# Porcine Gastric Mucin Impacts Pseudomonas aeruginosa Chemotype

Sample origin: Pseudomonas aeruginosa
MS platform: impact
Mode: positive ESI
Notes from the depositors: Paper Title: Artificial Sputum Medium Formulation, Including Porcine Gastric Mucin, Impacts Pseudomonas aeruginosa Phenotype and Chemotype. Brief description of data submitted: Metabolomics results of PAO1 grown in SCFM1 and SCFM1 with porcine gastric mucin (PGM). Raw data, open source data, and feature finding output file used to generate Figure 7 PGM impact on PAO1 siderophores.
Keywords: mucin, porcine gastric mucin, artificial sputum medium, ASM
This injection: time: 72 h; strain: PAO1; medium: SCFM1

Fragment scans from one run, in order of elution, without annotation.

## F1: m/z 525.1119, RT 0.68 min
peak 173.0116 / 21, peak 201.0074 / 15, peak 207.0231 / 39, peak 219.0162 / 100, peak 245.0334 / 13, peak 263.0438 / 12, peak 273.0255 / 11, peak 291.0375 / 46, peak 292.0407 / 8, peak 363.0569 / 20

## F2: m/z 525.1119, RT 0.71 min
peak 128.9858 / 17, peak 173.0099 / 19, peak 201.0080 / 12, peak 207.0221 / 24, peak 219.0170 / 100, peak 245.0294 / 20, peak 273.0284 / 15, peak 291.0386 / 47, peak 293.0414 / 7, peak 309.0522 / 8

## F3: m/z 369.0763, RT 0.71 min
peak 84.0815 / 6, peak 110.0688 / 7, peak 128.9825 / 10, peak 135.0007 / 100, peak 136.0756 / 8, peak 154.1335 / 9, peak 177.0325 / 9, peak 207.0219 / 40, peak 225.0271 / 8, peak 248.0230 / 8

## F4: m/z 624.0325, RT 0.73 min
peak 331.9528 / 2, peak 393.9696 / 2, peak 415.9711 / 2, peak 455.9854 / 2, peak 475.9919 / 2, peak 477.9895 / 4, peak 540.0064 / 11, peak 558.0161 / 3, peak 622.0286 / 100, peak 624.0303 / 2

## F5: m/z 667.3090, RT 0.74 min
peak 207.0244 / 2, peak 232.0659 / 2, peak 508.2289 / 2, peak 530.2422 / 2, peak 622.0292 / 16, peak 623.0291 / 3, peak 646.2928 / 2, peak 649.7885 / 2, peak 658.3088 / 2, peak 667.3061 / 100

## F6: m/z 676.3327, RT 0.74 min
peak 185.0436 / 4, peak 494.1696 / 4, peak 585.2831 / 4, peak 611.8148 / 41, peak 612.3099 / 45, peak 622.0323 / 7, peak 667.3268 / 20, peak 668.8228 / 9, peak 672.8499 / 4, peak 676.3319 / 100

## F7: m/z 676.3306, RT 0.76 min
peak 232.0576 / 4, peak 343.1537 / 4, peak 466.2245 / 5, peak 592.4655 / 4, peak 611.8085 / 26, peak 645.9859 / 4, peak 667.3228 / 19, peak 667.8264 / 10, peak 668.3411 / 16, peak 676.3330 / 100

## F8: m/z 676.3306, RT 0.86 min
peak 232.0643 / 10, peak 470.8366 / 8, peak 611.8115 / 26, peak 612.3105 / 13, peak 622.0242 / 10, peak 628.2014 / 7, peak 667.3192 / 8, peak 667.8320 / 18, peak 669.7830 / 7, peak 676.3303 / 100

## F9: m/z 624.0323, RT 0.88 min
peak 393.9700 / 2, peak 415.9684 / 1, peak 455.9872 / 2, peak 475.9930 / 2, peak 477.9879 / 4, peak 540.0045 / 10, peak 541.0070 / 1, peak 558.0146 / 3, peak 622.0294 / 100, peak 624.0311 / 2

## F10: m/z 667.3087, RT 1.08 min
peak 339.1339 / 4, peak 350.0123 / 4, peak 464.9908 / 4, peak 528.0464 / 4, peak 554.0673 / 4, peak 602.0254 / 8, peak 622.0285 / 17, peak 644.8101 / 7, peak 659.3108 / 4, peak 667.3072 / 100

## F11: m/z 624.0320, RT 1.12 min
peak 393.9693 / 3, peak 413.9765 / 2, peak 455.9872 / 3, peak 475.9939 / 3, peak 477.9892 / 5, peak 540.0067 / 13, peak 541.0053 / 2, peak 558.0155 / 4, peak 622.0294 / 100, peak 624.0334 / 3

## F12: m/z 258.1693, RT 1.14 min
peak 115.9807 / 12, peak 142.1205 / 21, peak 143.9959 / 100, peak 154.0730 / 11, peak 158.9755 / 17, peak 170.0265 / 9, peak 198.0454 / 14, peak 206.9096 / 11, peak 256.2680 / 13, peak 258.1719 / 57

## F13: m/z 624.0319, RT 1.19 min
peak 393.9688 / 2, peak 413.9784 / 2, peak 415.9709 / 1, peak 455.9867 / 2, peak 475.9933 / 2, peak 477.9891 / 3, peak 540.0051 / 11, peak 558.0155 / 3, peak 622.0292 / 100, peak 624.0317 / 2

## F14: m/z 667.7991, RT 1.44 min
peak 129.1055 / 3, peak 232.0575 / 4, peak 424.8441 / 3, peak 543.1981 / 2, peak 622.0284 / 11, peak 636.7789 / 4, peak 641.5046 / 3, peak 654.3048 / 4, peak 658.7959 / 3, peak 667.8017 / 100

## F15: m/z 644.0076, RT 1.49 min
peak 132.9864 / 11, peak 157.0299 / 9, peak 334.9232 / 8, peak 462.7980 / 8, peak 482.0705 / 8, peak 493.5194 / 8, peak 559.0333 / 7, peak 581.1288 / 7, peak 636.2924 / 9, peak 644.0110 / 100

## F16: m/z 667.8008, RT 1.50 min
peak 458.1767 / 2, peak 489.2673 / 2, peak 602.0277 / 2, peak 615.7998 / 2, peak 622.0278 / 4, peak 640.9994 / 4, peak 642.2754 / 2, peak 645.7905 / 2, peak 654.3018 / 2, peak 667.8013 / 100

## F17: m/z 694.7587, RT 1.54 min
peak 499.5915 / 34, peak 527.2105 / 35, peak 618.2203 / 35, peak 641.0007 / 47, peak 657.7338 / 47, peak 663.2429 / 72, peak 670.2968 / 34, peak 679.2907 / 66, peak 685.2612 / 100, peak 685.7565 / 93

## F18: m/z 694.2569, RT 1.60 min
peak 525.7411 / 9, peak 641.2202 / 13, peak 655.7090 / 7, peak 663.2443 / 9, peak 676.7514 / 11, peak 678.7968 / 9, peak 679.7811 / 12, peak 685.2402 / 16, peak 686.7542 / 10, peak 694.2562 / 100

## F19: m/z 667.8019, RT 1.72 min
peak 440.2242 / 1, peak 447.8505 / 1, peak 622.0323 / 2, peak 640.9901 / 2, peak 641.2776 / 1, peak 645.7912 / 1, peak 654.3029 / 2, peak 658.7949 / 1, peak 659.3000 / 3, peak 667.8009 / 100

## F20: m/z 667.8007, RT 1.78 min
peak 147.1114 / 1, peak 458.5225 / 2, peak 622.0363 / 1, peak 631.7930 / 2, peak 636.2902 / 1, peak 645.7815 / 2, peak 653.8087 / 3, peak 658.7943 / 3, peak 659.2958 / 2, peak 667.8015 / 100

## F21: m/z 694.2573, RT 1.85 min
peak 590.7310 / 7, peak 596.0499 / 7, peak 672.2602 / 12, peak 678.2981 / 8, peak 680.2912 / 16, peak 684.7157 / 8, peak 685.2562 / 15, peak 690.3359 / 15, peak 691.3175 / 11, peak 694.2585 / 100

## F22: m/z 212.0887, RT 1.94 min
peak 77.0366 / 11, peak 93.0684 / 8, peak 103.0546 / 8, peak 117.0585 / 8, peak 123.0117 / 13, peak 131.9272 / 19, peak 148.0562 / 7, peak 168.0672 / 100, peak 183.0911 / 24, peak 196.0628 / 40

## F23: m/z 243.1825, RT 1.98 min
peak 81.0682 / 15, peak 84.0793 / 9, peak 95.0840 / 6, peak 101.0232 / 4, peak 102.0908 / 100, peak 103.0936 / 6, peak 123.1166 / 42, peak 128.1056 / 12, peak 184.1682 / 8, peak 243.1799 / 4

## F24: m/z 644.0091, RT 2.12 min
peak 72.0788 / 10, peak 168.0731 / 9, peak 187.1057 / 9, peak 258.1095 / 8, peak 274.1374 / 8, peak 333.0518 / 13, peak 404.1390 / 9, peak 554.2122 / 9, peak 626.2125 / 13, peak 644.0116 / 100

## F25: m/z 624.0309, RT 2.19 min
peak 393.9695 / 2, peak 413.9764 / 1, peak 415.9711 / 2, peak 455.9879 / 2, peak 475.9925 / 3, peak 477.9886 / 4, peak 540.0053 / 10, peak 558.0157 / 3, peak 622.0292 / 100, peak 624.0314 / 2

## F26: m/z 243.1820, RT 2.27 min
peak 81.0684 / 24, peak 86.0949 / 20, peak 97.9896 / 12, peak 102.0903 / 100, peak 115.9781 / 15, peak 131.9713 / 15, peak 141.9684 / 14, peak 143.9956 / 30, peak 157.9658 / 17, peak 159.9644 / 24

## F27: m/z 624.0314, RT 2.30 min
peak 393.9674 / 2, peak 415.9710 / 1, peak 455.9855 / 2, peak 475.9936 / 2, peak 477.9889 / 4, peak 540.0059 / 11, peak 541.0087 / 1, peak 558.0152 / 3, peak 622.0293 / 100, peak 624.0319 / 2

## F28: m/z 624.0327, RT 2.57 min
peak 331.9529 / 1, peak 393.9685 / 2, peak 415.9710 / 2, peak 455.9874 / 1, peak 475.9940 / 2, peak 477.9882 / 4, peak 540.0046 / 11, peak 558.0164 / 3, peak 622.0289 / 100, peak 624.0328 / 2

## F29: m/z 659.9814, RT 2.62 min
peak 86.0926 / 9, peak 217.1158 / 25, peak 241.1039 / 10, peak 245.1230 / 15, peak 269.0915 / 9, peak 345.9308 / 9, peak 459.2064 / 12, peak 556.2763 / 24, peak 609.2079 / 10, peak 657.3207 / 100

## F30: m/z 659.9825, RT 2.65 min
peak 113.0752 / 4, peak 227.1779 / 7, peak 344.1880 / 5, peak 427.7172 / 5, peak 536.1870 / 5, peak 556.2775 / 27, peak 595.3224 / 11, peak 598.2351 / 5, peak 657.3204 / 100, peak 658.3224 / 31

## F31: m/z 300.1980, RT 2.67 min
peak 102.0904 / 60, peak 103.0938 / 18, peak 123.1144 / 28, peak 145.0488 / 15, peak 159.0653 / 27, peak 176.0867 / 9, peak 193.1367 / 100, peak 202.1071 / 87, peak 216.1230 / 31, peak 257.2475 / 15

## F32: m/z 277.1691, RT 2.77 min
peak 70.0636 / 51, peak 86.0951 / 100, peak 167.0813 / 68, peak 183.1472 / 83, peak 184.1065 / 25, peak 195.0773 / 32, peak 202.1082 / 21, peak 212.1012 / 79, peak 229.1548 / 53, peak 263.1363 / 19

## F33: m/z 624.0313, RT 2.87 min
peak 393.9706 / 2, peak 413.9763 / 1, peak 415.9681 / 1, peak 455.9878 / 2, peak 475.9918 / 2, peak 477.9908 / 4, peak 540.0056 / 11, peak 558.0145 / 3, peak 622.0287 / 100, peak 624.0333 / 1

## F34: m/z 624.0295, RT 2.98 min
peak 331.9522 / 1, peak 393.9694 / 2, peak 415.9711 / 1, peak 455.9868 / 2, peak 475.9933 / 2, peak 477.9879 / 3, peak 540.0049 / 10, peak 558.0159 / 3, peak 622.0292 / 100, peak 624.0333 / 2

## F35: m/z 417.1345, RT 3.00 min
peak 98.0590 / 30, peak 124.0749 / 8, peak 194.0461 / 5, peak 197.0702 / 9, peak 206.0473 / 13, peak 207.0551 / 68, peak 208.0600 / 5, peak 210.0773 / 10, peak 211.0859 / 100, peak 417.1344 / 21

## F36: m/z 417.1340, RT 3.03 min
peak 70.0631 / 5, peak 98.0588 / 54, peak 123.0097 / 6, peak 124.0743 / 9, peak 194.0455 / 9, peak 197.0719 / 12, peak 207.0557 / 72, peak 208.0592 / 12, peak 211.0860 / 100, peak 417.1362 / 26

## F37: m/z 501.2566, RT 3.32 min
peak 70.0640 / 3, peak 120.0796 / 3, peak 133.0592 / 5, peak 155.0804 / 3, peak 213.0868 / 6, peak 230.1129 / 100, peak 261.1194 / 4, peak 337.2238 / 11, peak 365.2131 / 5, peak 408.1948 / 3

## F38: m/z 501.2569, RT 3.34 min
peak 133.0592 / 4, peak 155.0828 / 8, peak 213.0865 / 16, peak 230.1124 / 100, peak 252.1337 / 6, peak 337.2235 / 11, peak 338.2214 / 5, peak 365.2145 / 9, peak 408.1908 / 7, peak 484.2909 / 6

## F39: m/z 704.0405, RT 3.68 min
peak 198.1315 / 8, peak 314.1783 / 9, peak 399.1888 / 8, peak 447.2712 / 11, peak 459.9238 / 8, peak 468.2358 / 8, peak 486.0366 / 8, peak 644.0114 / 100, peak 645.0179 / 15, peak 702.3301 / 9

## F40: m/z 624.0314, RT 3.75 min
peak 393.9702 / 2, peak 413.9757 / 2, peak 415.9727 / 1, peak 455.9884 / 2, peak 475.9923 / 2, peak 477.9893 / 4, peak 540.0052 / 10, peak 558.0164 / 3, peak 622.0295 / 100, peak 624.0309 / 3

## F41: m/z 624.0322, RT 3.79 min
peak 393.9705 / 3, peak 413.9797 / 1, peak 415.9708 / 1, peak 455.9865 / 2, peak 475.9934 / 3, peak 477.9890 / 4, peak 540.0045 / 11, peak 558.0146 / 3, peak 622.0288 / 100, peak 624.0338 / 2

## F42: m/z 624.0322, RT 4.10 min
peak 393.9699 / 2, peak 413.9759 / 1, peak 415.9703 / 2, peak 455.9841 / 2, peak 475.9911 / 2, peak 477.9878 / 4, peak 540.0053 / 11, peak 558.0140 / 3, peak 622.0292 / 100, peak 624.0337 / 2

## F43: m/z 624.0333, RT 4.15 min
peak 331.9537 / 2, peak 393.9695 / 2, peak 415.9727 / 2, peak 455.9875 / 3, peak 475.9912 / 4, peak 477.9889 / 4, peak 540.0048 / 12, peak 558.0162 / 3, peak 622.0290 / 100, peak 624.0335 / 2

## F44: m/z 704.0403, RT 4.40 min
peak 83.0194 / 13, peak 195.0809 / 9, peak 237.0548 / 10, peak 299.1308 / 8, peak 342.1003 / 8, peak 432.8374 / 8, peak 488.1712 / 11, peak 515.1894 / 7, peak 622.0256 / 10, peak 644.0057 / 100

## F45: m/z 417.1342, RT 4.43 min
peak 98.0591 / 34, peak 124.0738 / 11, peak 152.9476 / 10, peak 197.0683 / 11, peak 207.0558 / 33, peak 211.0855 / 100, peak 233.1158 / 10, peak 319.1986 / 21, peak 379.1700 / 16, peak 417.1345 / 19

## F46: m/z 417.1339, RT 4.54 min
peak 98.0588 / 16, peak 194.0493 / 5, peak 206.0489 / 13, peak 207.0553 / 44, peak 208.0586 / 7, peak 211.0853 / 100, peak 223.0864 / 6, peak 237.1035 / 5, peak 403.1162 / 7, peak 417.1348 / 14

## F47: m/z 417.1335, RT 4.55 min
peak 98.0589 / 13, peak 124.0754 / 6, peak 183.0906 / 6, peak 194.0454 / 7, peak 197.0697 / 6, peak 207.0551 / 43, peak 210.0765 / 6, peak 211.0859 / 100, peak 223.0844 / 9, peak 417.1361 / 12

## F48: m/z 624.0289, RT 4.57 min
peak 393.9709 / 2, peak 413.9788 / 1, peak 415.9704 / 1, peak 455.9855 / 1, peak 475.9940 / 2, peak 477.9878 / 5, peak 540.0040 / 10, peak 558.0161 / 3, peak 622.0287 / 100, peak 624.0309 / 2

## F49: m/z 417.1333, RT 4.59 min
peak 98.0582 / 9, peak 124.0745 / 7, peak 192.0195 / 8, peak 194.0484 / 13, peak 207.0547 / 49, peak 211.0870 / 100, peak 237.1001 / 9, peak 295.1317 / 11, peak 403.1160 / 8, peak 417.1322 / 12

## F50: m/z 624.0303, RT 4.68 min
peak 393.9719 / 2, peak 413.9788 / 2, peak 455.9853 / 2, peak 475.9913 / 2, peak 477.9888 / 4, peak 540.0048 / 10, peak 541.0065 / 2, peak 558.0165 / 3, peak 622.0290 / 100, peak 624.0336 / 2

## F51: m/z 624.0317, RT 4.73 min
peak 331.9533 / 2, peak 393.9704 / 3, peak 415.9708 / 1, peak 455.9848 / 2, peak 475.9926 / 2, peak 477.9877 / 5, peak 540.0052 / 10, peak 558.0143 / 3, peak 622.0283 / 100, peak 624.0284 / 3

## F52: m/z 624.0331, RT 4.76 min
peak 331.9531 / 1, peak 393.9705 / 3, peak 413.9748 / 2, peak 455.9868 / 2, peak 475.9892 / 2, peak 477.9883 / 4, peak 540.0042 / 10, peak 558.0154 / 3, peak 622.0288 / 100, peak 624.0287 / 1

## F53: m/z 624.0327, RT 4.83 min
peak 393.9724 / 2, peak 413.9768 / 1, peak 415.9725 / 2, peak 455.9841 / 1, peak 475.9940 / 3, peak 477.9886 / 4, peak 540.0052 / 10, peak 558.0181 / 2, peak 622.0298 / 100, peak 624.0334 / 3

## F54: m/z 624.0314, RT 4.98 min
peak 331.9530 / 2, peak 393.9699 / 2, peak 415.9717 / 2, peak 455.9852 / 2, peak 475.9926 / 3, peak 477.9888 / 4, peak 540.0047 / 11, peak 558.0159 / 4, peak 622.0293 / 100, peak 624.0312 / 1

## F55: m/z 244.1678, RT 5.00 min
peak 84.9598 / 20, peak 97.9909 / 6, peak 129.0986 / 4, peak 142.9653 / 6, peak 159.0673 / 100, peak 172.0741 / 20, peak 184.0744 / 39, peak 185.0815 / 11, peak 242.1562 / 8, peak 244.1688 / 94

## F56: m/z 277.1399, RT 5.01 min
peak 70.0631 / 6, peak 88.0735 / 11, peak 106.0853 / 17, peak 109.1019 / 5, peak 133.9130 / 3, peak 149.0212 / 3, peak 194.1500 / 3, peak 230.2455 / 3, peak 256.2631 / 17, peak 274.2725 / 100

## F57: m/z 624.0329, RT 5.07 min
peak 331.9526 / 1, peak 393.9699 / 2, peak 415.9715 / 1, peak 455.9844 / 2, peak 475.9936 / 3, peak 477.9879 / 4, peak 540.0053 / 12, peak 558.0182 / 4, peak 622.0294 / 100, peak 624.0342 / 2

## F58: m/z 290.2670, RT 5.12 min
peak 88.0740 / 30, peak 109.0278 / 8, peak 118.0881 / 11, peak 122.0828 / 21, peak 132.0703 / 7, peak 151.0092 / 7, peak 174.1391 / 7, peak 242.2473 / 100, peak 244.2552 / 12, peak 290.2673 / 26

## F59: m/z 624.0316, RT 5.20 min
peak 331.9528 / 2, peak 393.9717 / 2, peak 413.9769 / 1, peak 455.9871 / 2, peak 475.9919 / 3, peak 477.9889 / 4, peak 540.0055 / 11, peak 558.0153 / 3, peak 622.0288 / 100, peak 624.0328 / 2

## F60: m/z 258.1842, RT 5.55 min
peak 130.0629 / 3, peak 159.0673 / 89, peak 160.0720 / 9, peak 168.0807 / 4, peak 172.0751 / 38, peak 184.0747 / 36, peak 185.0813 / 13, peak 186.0893 / 5, peak 256.1698 / 14, peak 258.1849 / 100

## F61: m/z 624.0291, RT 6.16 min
peak 351.9588 / 1, peak 393.9684 / 2, peak 413.9748 / 2, peak 455.9862 / 2, peak 475.9960 / 3, peak 477.9903 / 5, peak 540.0055 / 12, peak 558.0163 / 4, peak 622.0283 / 100, peak 624.0322 / 3

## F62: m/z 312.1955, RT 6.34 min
peak 159.0668 / 100, peak 162.0544 / 23, peak 172.0757 / 27, peak 173.0838 / 8, peak 175.0623 / 16, peak 184.0762 / 36, peak 196.0755 / 18, peak 198.0905 / 10, peak 210.0918 / 10, peak 212.1019 / 11

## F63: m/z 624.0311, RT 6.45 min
peak 331.9529 / 1, peak 393.9697 / 3, peak 415.9723 / 2, peak 455.9846 / 2, peak 475.9930 / 2, peak 477.9886 / 5, peak 540.0062 / 11, peak 558.0175 / 3, peak 622.0291 / 100, peak 624.0329 / 2

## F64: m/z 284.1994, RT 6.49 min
peak 144.0817 / 5, peak 159.0669 / 100, peak 162.0527 / 4, peak 168.0787 / 17, peak 169.0162 / 4, peak 170.0575 / 4, peak 172.0741 / 53, peak 184.0742 / 79, peak 198.0928 / 15, peak 284.1997 / 69

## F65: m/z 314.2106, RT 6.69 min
peak 97.9908 / 13, peak 132.0437 / 8, peak 146.0585 / 10, peak 158.0612 / 36, peak 175.0588 / 14, peak 184.0747 / 56, peak 186.0875 / 8, peak 188.0772 / 8, peak 198.0898 / 27, peak 314.2110 / 100

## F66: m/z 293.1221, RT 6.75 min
peak 79.0518 / 5, peak 118.0693 / 4, peak 135.0409 / 4, peak 145.0504 / 4, peak 159.0667 / 24, peak 160.0826 / 5, peak 179.1065 / 30, peak 198.0883 / 10, peak 221.0874 / 4, peak 235.1683 / 100

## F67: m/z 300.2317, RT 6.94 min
peak 159.0677 / 42, peak 160.0721 / 6, peak 168.0806 / 4, peak 172.0754 / 24, peak 173.0807 / 6, peak 184.0746 / 26, peak 185.0824 / 15, peak 186.0891 / 7, peak 298.2162 / 22, peak 300.2319 / 100

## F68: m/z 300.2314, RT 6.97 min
peak 159.0672 / 49, peak 160.0712 / 7, peak 168.0798 / 4, peak 172.0755 / 28, peak 173.0809 / 8, peak 184.0750 / 33, peak 186.0892 / 8, peak 198.0903 / 3, peak 298.2161 / 27, peak 300.2323 / 100

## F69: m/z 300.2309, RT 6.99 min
peak 130.0645 / 3, peak 159.0675 / 42, peak 172.0760 / 20, peak 184.0739 / 24, peak 185.0813 / 17, peak 198.0894 / 3, peak 201.0787 / 1, peak 214.1260 / 2, peak 298.2152 / 31, peak 300.2314 / 100

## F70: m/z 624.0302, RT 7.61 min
peak 393.9722 / 2, peak 413.9744 / 2, peak 415.9717 / 2, peak 455.9883 / 1, peak 475.9896 / 2, peak 477.9881 / 4, peak 540.0040 / 11, peak 558.0132 / 3, peak 622.0287 / 100, peak 624.0303 / 2

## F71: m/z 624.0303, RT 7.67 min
peak 393.9703 / 2, peak 413.9738 / 2, peak 455.9870 / 2, peak 475.9922 / 3, peak 477.9877 / 3, peak 540.0053 / 10, peak 541.0089 / 1, peak 558.0158 / 3, peak 622.0294 / 100, peak 624.0358 / 2

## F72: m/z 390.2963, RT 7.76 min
peak 98.9840 / 6, peak 123.0794 / 9, peak 134.9991 / 6, peak 149.0219 / 16, peak 165.1268 / 6, peak 198.9988 / 6, peak 295.1948 / 9, peak 306.1607 / 6, peak 339.1919 / 7, peak 390.2977 / 100

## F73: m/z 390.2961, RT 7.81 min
peak 82.0272 / 9, peak 129.0898 / 9, peak 137.0056 / 9, peak 149.0270 / 14, peak 202.8952 / 9, peak 233.1019 / 8, peak 269.0972 / 8, peak 295.1905 / 19, peak 310.0596 / 8, peak 390.2976 / 100

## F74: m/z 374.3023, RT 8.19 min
peak 138.1337 / 4, peak 185.0416 / 6, peak 213.1067 / 5, peak 227.0658 / 4, peak 258.0112 / 5, peak 294.0555 / 14, peak 336.3254 / 4, peak 371.0905 / 10, peak 372.0947 / 5, peak 374.3040 / 100

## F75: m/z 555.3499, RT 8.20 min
peak 118.0000 / 13, peak 184.0766 / 10, peak 211.1294 / 14, peak 357.1821 / 15, peak 374.3096 / 11, peak 385.2295 / 11, peak 409.2881 / 28, peak 478.1009 / 10, peak 535.3230 / 9, peak 555.3513 / 100

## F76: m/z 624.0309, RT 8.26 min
peak 331.9528 / 2, peak 393.9696 / 3, peak 413.9757 / 2, peak 415.9734 / 2, peak 475.9913 / 3, peak 477.9867 / 4, peak 540.0058 / 12, peak 558.0146 / 4, peak 622.0288 / 100, peak 624.0324 / 2

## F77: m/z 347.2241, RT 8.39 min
peak 60.9729 / 5, peak 89.0042 / 100, peak 105.0003 / 59, peak 119.0146 / 13, peak 133.0311 / 18, peak 143.0151 / 52, peak 161.0242 / 6, peak 165.0846 / 5, peak 215.1800 / 4, peak 240.2751 / 5

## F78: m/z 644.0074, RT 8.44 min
peak 121.0117 / 100, peak 283.2634 / 14, peak 297.1210 / 12, peak 373.2980 / 33, peak 375.2927 / 9, peak 391.1866 / 25, peak 399.3027 / 9, peak 626.5797 / 16, peak 642.4390 / 10, peak 644.0110 / 37

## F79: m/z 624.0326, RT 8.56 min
peak 393.9703 / 2, peak 413.9770 / 2, peak 415.9717 / 2, peak 455.9854 / 3, peak 475.9921 / 3, peak 477.9862 / 5, peak 540.0037 / 10, peak 558.0160 / 2, peak 622.0286 / 100, peak 624.0325 / 2

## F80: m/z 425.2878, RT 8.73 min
peak 117.9578 / 8, peak 127.1086 / 7, peak 156.9765 / 7, peak 184.8892 / 11, peak 210.1889 / 6, peak 226.0818 / 7, peak 293.1818 / 8, peak 301.1349 / 8, peak 324.3264 / 9, peak 425.2863 / 100

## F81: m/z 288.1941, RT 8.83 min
peak 104.0479 / 9, peak 123.0853 / 7, peak 130.0612 / 5, peak 147.0667 / 18, peak 151.0168 / 7, peak 159.0673 / 8, peak 175.0614 / 59, peak 186.0563 / 18, peak 286.1818 / 9, peak 288.1967 / 100

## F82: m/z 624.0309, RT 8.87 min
peak 393.9693 / 3, peak 413.9753 / 2, peak 415.9746 / 2, peak 455.9873 / 2, peak 475.9918 / 3, peak 477.9902 / 4, peak 540.0051 / 11, peak 558.0174 / 3, peak 622.0294 / 100, peak 624.0317 / 2

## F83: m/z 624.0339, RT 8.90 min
peak 393.9688 / 2, peak 413.9738 / 2, peak 415.9713 / 1, peak 455.9878 / 2, peak 475.9937 / 3, peak 477.9881 / 4, peak 540.0065 / 11, peak 558.0168 / 3, peak 622.0289 / 100, peak 624.0322 / 2

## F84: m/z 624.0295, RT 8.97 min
peak 393.9712 / 2, peak 413.9761 / 2, peak 455.9863 / 3, peak 457.9843 / 1, peak 475.9908 / 2, peak 477.9876 / 4, peak 540.0052 / 12, peak 558.0161 / 4, peak 622.0289 / 100, peak 624.0323 / 2

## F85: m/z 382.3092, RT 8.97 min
peak 95.0842 / 4, peak 138.1226 / 4, peak 159.0662 / 11, peak 162.1285 / 4, peak 172.0757 / 12, peak 256.1685 / 4, peak 295.1878 / 6, peak 324.3285 / 5, peak 342.1702 / 5, peak 382.3084 / 100

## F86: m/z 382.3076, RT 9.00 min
peak 80.9450 / 9, peak 95.0857 / 8, peak 135.1178 / 9, peak 148.1099 / 5, peak 159.0674 / 8, peak 172.0772 / 19, peak 200.8664 / 9, peak 228.1769 / 7, peak 324.3260 / 19, peak 382.3114 / 100

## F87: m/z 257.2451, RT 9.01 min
peak 91.0500 / 2, peak 130.0650 / 2, peak 133.0532 / 3, peak 147.0674 / 30, peak 159.0671 / 2, peak 161.0437 / 2, peak 175.0621 / 100, peak 188.0690 / 19, peak 200.1020 / 3, peak 202.0852 / 3

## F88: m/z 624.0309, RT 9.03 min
peak 331.9533 / 2, peak 351.9587 / 2, peak 393.9700 / 2, peak 455.9844 / 2, peak 475.9885 / 2, peak 477.9896 / 4, peak 540.0059 / 12, peak 558.0156 / 4, peak 622.0286 / 100, peak 624.0331 / 2

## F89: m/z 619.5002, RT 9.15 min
peak 262.1757 / 22, peak 331.9522 / 11, peak 351.9594 / 12, peak 393.9725 / 30, peak 413.9793 / 12, peak 455.9865 / 23, peak 475.9933 / 18, peak 477.9902 / 38, peak 540.0049 / 100, peak 558.0161 / 23

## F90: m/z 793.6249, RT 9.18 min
peak 81.0166 / 11, peak 150.0892 / 8, peak 178.1188 / 14, peak 206.1507 / 10, peak 221.1745 / 100, peak 250.1765 / 95, peak 251.1793 / 17, peak 266.1713 / 24, peak 362.3023 / 8, peak 408.3060 / 7

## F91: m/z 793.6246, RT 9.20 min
peak 81.0174 / 19, peak 94.0252 / 10, peak 164.1042 / 9, peak 178.1189 / 11, peak 192.1346 / 7, peak 206.1516 / 13, peak 221.1749 / 69, peak 250.1763 / 100, peak 266.1718 / 26, peak 362.3036 / 8

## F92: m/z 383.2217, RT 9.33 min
peak 67.0509 / 6, peak 69.0688 / 6, peak 98.1026 / 6, peak 107.0863 / 8, peak 111.1155 / 13, peak 160.1185 / 6, peak 185.0132 / 7, peak 237.7999 / 6, peak 282.2755 / 7, peak 383.2223 / 100

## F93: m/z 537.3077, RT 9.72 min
peak 260.1661 / 15, peak 264.2678 / 15, peak 282.2791 / 100, peak 299.2985 / 20, peak 363.1728 / 23, peak 408.7954 / 20, peak 453.7830 / 11, peak 479.2694 / 71, peak 497.2776 / 19, peak 537.3087 / 76

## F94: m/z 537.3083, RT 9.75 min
peak 260.1664 / 11, peak 281.2930 / 10, peak 282.2765 / 100, peak 283.2778 / 13, peak 299.3052 / 19, peak 363.7831 / 10, peak 408.7907 / 18, peak 479.2653 / 27, peak 497.2804 / 25, peak 537.3126 / 32

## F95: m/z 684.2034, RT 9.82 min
peak 147.0645 / 35, peak 207.0314 / 60, peak 221.0813 / 51, peak 223.0808 / 23, peak 281.0506 / 38, peak 341.0170 / 100, peak 355.0673 / 57, peak 356.0650 / 19, peak 400.9815 / 20, peak 429.0877 / 50

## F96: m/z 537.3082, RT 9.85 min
peak 256.2609 / 6, peak 260.1634 / 11, peak 282.2772 / 49, peak 299.3059 / 20, peak 363.7881 / 12, peak 408.7938 / 9, peak 453.7869 / 10, peak 479.2682 / 10, peak 498.2888 / 10, peak 537.3088 / 100

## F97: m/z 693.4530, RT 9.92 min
peak 153.0918 / 3, peak 171.1003 / 6, peak 211.0959 / 9, peak 437.2137 / 9, peak 483.3632 / 5, peak 505.3494 / 24, peak 633.6896 / 5, peak 691.4464 / 4, peak 691.5469 / 4, peak 693.4520 / 100

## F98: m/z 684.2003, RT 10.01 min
peak 73.0461 / 23, peak 147.0648 / 45, peak 208.0348 / 20, peak 221.0830 / 74, peak 281.0508 / 25, peak 341.0172 / 100, peak 342.0175 / 77, peak 355.0694 / 65, peak 429.0876 / 43, peak 431.0885 / 30

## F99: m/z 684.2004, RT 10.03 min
peak 147.0651 / 63, peak 149.0610 / 15, peak 207.0302 / 44, peak 221.0844 / 63, peak 266.9971 / 32, peak 281.0496 / 23, peak 341.0164 / 100, peak 355.0690 / 55, peak 429.0893 / 81, peak 430.0876 / 28

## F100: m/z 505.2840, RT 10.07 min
peak 97.0978 / 10, peak 116.1204 / 11, peak 133.0831 / 29, peak 250.1723 / 10, peak 373.1837 / 11, peak 450.5049 / 11, peak 463.3041 / 11, peak 502.4198 / 21, peak 503.4444 / 19, peak 505.2841 / 100

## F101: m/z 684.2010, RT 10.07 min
peak 73.0453 / 26, peak 147.0658 / 41, peak 207.0322 / 42, peak 221.0840 / 45, peak 266.9989 / 43, peak 341.0188 / 100, peak 343.0190 / 21, peak 355.0698 / 50, peak 429.0880 / 54, peak 430.0898 / 35

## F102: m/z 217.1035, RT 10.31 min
peak 83.0843 / 13, peak 87.0842 / 9, peak 97.1003 / 5, peak 156.1731 / 27, peak 157.1594 / 13, peak 180.1352 / 3, peak 201.0806 / 3, peak 213.1089 / 4, peak 215.1297 / 6, peak 217.1041 / 100

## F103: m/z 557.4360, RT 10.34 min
peak 361.1546 / 4, peak 417.2194 / 3, peak 457.2886 / 6, peak 473.2830 / 5, peak 478.0843 / 3, peak 553.6345 / 6, peak 554.3732 / 3, peak 555.1271 / 4, peak 555.4550 / 2, peak 557.4374 / 100

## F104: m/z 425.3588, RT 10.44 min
peak 151.1542 / 1, peak 380.4160 / 2, peak 407.2946 / 4, peak 423.2298 / 1, peak 423.3249 / 100, peak 425.3582 / 15

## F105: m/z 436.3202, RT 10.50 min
peak 149.0225 / 11, peak 175.0192 / 4, peak 197.0695 / 4, peak 361.9746 / 10, peak 380.2612 / 11, peak 383.2634 / 7, peak 416.2383 / 4, peak 433.2924 / 9, peak 434.3594 / 15, peak 436.3206 / 100

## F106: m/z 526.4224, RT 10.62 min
peak 95.0873 / 2, peak 159.0675 / 3, peak 260.1640 / 100, peak 268.2678 / 2, peak 283.2625 / 2, peak 288.1968 / 7, peak 522.5989 / 20, peak 523.6006 / 20, peak 524.6073 / 4, peak 526.4250 / 7

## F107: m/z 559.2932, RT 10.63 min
peak 95.0855 / 2, peak 281.2980 / 5, peak 310.3109 / 7, peak 327.3381 / 5, peak 468.2394 / 3, peak 538.3271 / 3, peak 539.3176 / 3, peak 557.1199 / 4, peak 557.4418 / 10, peak 559.2939 / 100

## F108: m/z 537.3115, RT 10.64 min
peak 281.2946 / 15, peak 282.2791 / 100, peak 283.2825 / 22, peak 299.3055 / 30, peak 318.7903 / 15, peak 327.0794 / 57, peak 397.1545 / 53, peak 408.7864 / 10, peak 467.2347 / 54, peak 537.3114 / 64

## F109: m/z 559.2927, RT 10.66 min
peak 282.2771 / 16, peak 299.3041 / 11, peak 310.3074 / 8, peak 468.2372 / 5, peak 479.0888 / 8, peak 538.3151 / 8, peak 556.1249 / 8, peak 556.5403 / 6, peak 557.4348 / 19, peak 559.2942 / 100

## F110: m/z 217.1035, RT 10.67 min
peak 73.0607 / 3, peak 80.9486 / 6, peak 114.1310 / 3, peak 133.9295 / 5, peak 139.1569 / 3, peak 156.1740 / 31, peak 175.0985 / 3, peak 214.1165 / 7, peak 215.0871 / 5, peak 217.1036 / 100

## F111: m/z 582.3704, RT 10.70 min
peak 282.2770 / 27, peak 286.1809 / 10, peak 327.0787 / 11, peak 397.1535 / 36, peak 467.2361 / 35, peak 468.2361 / 10, peak 537.3118 / 100, peak 538.3151 / 37, peak 578.6605 / 16, peak 579.6596 / 19

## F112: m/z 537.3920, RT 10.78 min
peak 281.2949 / 6, peak 282.2808 / 3, peak 299.3044 / 9, peak 300.3089 / 3, peak 408.7973 / 2, peak 447.7745 / 2, peak 451.7891 / 2, peak 453.7834 / 21, peak 535.5125 / 2, peak 537.3941 / 100

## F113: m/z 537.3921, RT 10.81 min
peak 281.2957 / 4, peak 299.3048 / 5, peak 451.7877 / 1, peak 453.7851 / 16, peak 471.7959 / 3, peak 533.8457 / 1, peak 534.4764 / 2, peak 535.3414 / 2, peak 535.5165 / 2, peak 537.3948 / 100

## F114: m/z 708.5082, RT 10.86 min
peak 102.1284 / 6, peak 383.1477 / 7, peak 439.1981 / 17, peak 495.2652 / 100, peak 537.3897 / 5, peak 551.3277 / 78, peak 607.3897 / 61, peak 663.4526 / 44, peak 664.4598 / 29, peak 665.4580 / 10

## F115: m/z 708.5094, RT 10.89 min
peak 439.2039 / 15, peak 495.2651 / 80, peak 497.2754 / 4, peak 537.3907 / 5, peak 551.3276 / 100, peak 552.3320 / 50, peak 607.3904 / 84, peak 609.3972 / 13, peak 647.4211 / 5, peak 663.4550 / 68

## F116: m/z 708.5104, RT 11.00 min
peak 439.2042 / 15, peak 495.2667 / 92, peak 496.2700 / 27, peak 551.3292 / 100, peak 552.3325 / 32, peak 607.3911 / 97, peak 608.3951 / 44, peak 609.3976 / 8, peak 663.4543 / 77, peak 664.4571 / 43

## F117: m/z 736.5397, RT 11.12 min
peak 74.0956 / 100, peak 551.3250 / 20, peak 608.3914 / 9, peak 647.4254 / 5, peak 664.4531 / 8, peak 685.4370 / 13, peak 691.9176 / 6, peak 692.9196 / 6, peak 696.4657 / 4, peak 733.5482 / 12

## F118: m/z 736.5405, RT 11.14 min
peak 72.0784 / 7, peak 74.0955 / 100, peak 495.2690 / 18, peak 551.3231 / 12, peak 607.3936 / 19, peak 663.4543 / 10, peak 685.4365 / 12, peak 733.5486 / 12, peak 734.3902 / 6, peak 736.5373 / 7
